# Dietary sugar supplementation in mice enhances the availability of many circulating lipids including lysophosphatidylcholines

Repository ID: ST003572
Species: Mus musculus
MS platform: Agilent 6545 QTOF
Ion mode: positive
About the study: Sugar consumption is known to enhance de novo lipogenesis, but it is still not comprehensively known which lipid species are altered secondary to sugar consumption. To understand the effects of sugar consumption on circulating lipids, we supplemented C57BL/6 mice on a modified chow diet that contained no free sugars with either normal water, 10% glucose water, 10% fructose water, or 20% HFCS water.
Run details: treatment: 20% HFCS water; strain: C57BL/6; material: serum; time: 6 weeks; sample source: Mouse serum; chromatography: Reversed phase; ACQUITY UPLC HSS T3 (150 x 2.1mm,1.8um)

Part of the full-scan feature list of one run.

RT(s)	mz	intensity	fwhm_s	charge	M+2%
294	522.4	5.1e4	8	1	4
294	468.4	2.8e3	16	1	-
297	502.4	2.2e3	9	1	-
297	282.3	3.9e3	26	-	-
300	424.4	2.5e3	15	1	-
304	546.4	2.4e4	7	1	5
307	454.3	7.6e3	7	-	-
307	282.3	5.1e3	10	-	-
307	426.4	3.2e3	9	-	-
313	282.3	4.9e3	15	-	-
314	281.2	3.2e3	10	-	-
318	522.4	4.4e5	5	1	4
319	544.3	3.4e3	7	1	-
322	614.5	2.1e3	24	1	-
328	570.5	2.3e3	26	1	-
334	321.2	2.1e3	8	1	-
335	480.3	2.2e3	7	1	-
335	282.3	5.3e3	10	-	-
335	526.4	2.7e3	25	1	-
340	482.4	2.3e3	14	-	-
347	321.2	2.1e3	7	1	-
349	482.4	2.5e3	13	-	-
356	356.4	3.5e3	15	-	-
379	590.3	2.9e3	7	1	-
380	576.3	4.2e3	7	1	8
399	524.4	2.0e4	7	1	8
431	524.4	1.9e5	7	1	3
432	546.4	2.0e3	8	-	-
443	659.3	1.2e4	7	1	-
443	681.3	7.6e3	7	1	9
444	654.3	1.6e5	6	1	5
444	724.4	7.2e4	6	1	6
444	637.3	6.8e4	6	1	5
444	738.4	3.5e4	6	1	7
444	675.3	2.5e3	7	1	15
450	482.3	7.7e3	7	1	5
450	550.4	2.7e3	7	1	-
458	256.3	2.1e3	18	-	-
474	440.4	4.3e3	2	-	-
477	440.4	1.4e4	2	-	-
479	440.4	2.0e4	5	1	4
534	473.4	4.1e3	6	1	-
534	408.3	2.5e3	6	1	-
566	408.3	2.4e3	7	1	-
567	473.4	4.7e3	7	1	-
611	283.3	3.4e3	12	-	-
612	304.3	3.7e3	8	-	-
612	256.3	2.5e3	12	1	-
613	418.9	2.1e3	46	-	-
613	284.3	7.1e3	6	1	-
613	199.0	5.1e3	18	-	-
613	396.9	2.3e3	12	-	-
614	282.3	1.9e4	11	-	-
630	681.5	2.1e3	6	-	-
634	310.3	7.2e3	7	-	-
637	659.5	2.4e3	6	1	-
642	637.5	2.5e3	7	-	-
648	615.5	2.5e3	7	1	-
654	593.4	2.4e3	7	1	-
656	310.3	2.8e3	8	1	-
659	468.4	1.6e4	7	1	5
659	298.3	2.8e3	6	1	-
659	571.4	2.5e3	6	1	-
664	336.3	2.3e3	5	1	-
666	549.4	2.2e3	6	1	-
671	527.4	2.1e3	7	1	-
693	276.3	2.7e3	6	1	-
695	413.3	2.4e3	6	-	-
695	478.4	2.4e3	6	1	-
710	393.3	5.0e3	6	1	-
710	458.4	2.2e3	6	1	-
710	371.3	5.2e3	6	1	-
738	417.2	3.0e3	5	1	-
738	724.4	4.9e3	2	-	-
741	694.4	2.8e3	5	1	-
741	643.3	4.2e4	6	1	6
741	659.3	6.7e3	6	1	14
742	708.4	3.1e5	6	1	6
742	722.4	2.0e5	6	1	6
742	638.3	8.8e4	5	1	5
742	621.3	8.3e4	5	1	5
742	736.4	1.2e4	5	1	10
742	665.4	6.8e3	5	1	-
742	1263.6	2.8e3	4	1	30
751	540.4	6.2e3	6	1	7
758	242.9	2.2e3	156	-	-
760	312.3	1.8e4	5	1	3
761	282.3	1.1e4	11	1	12
761	334.3	5.3e3	5	1	-
761	304.3	4.4e3	7	1	-
762	220.9	3.7e3	34	-	-
765	360.3	3.7e4	5	1	3
765	382.4	2.8e3	7	1	-
766	697.7	6.5e3	7	1	12
766	619.6	3.4e3	8	1	-
768	338.3	5.1e5	6	1	2
768	321.3	6.6e3	7	1	-
769	675.7	2.4e5	6	1	8
792	360.3	2.8e3	7	-	-
792	338.3	1.1e5	6	1	2
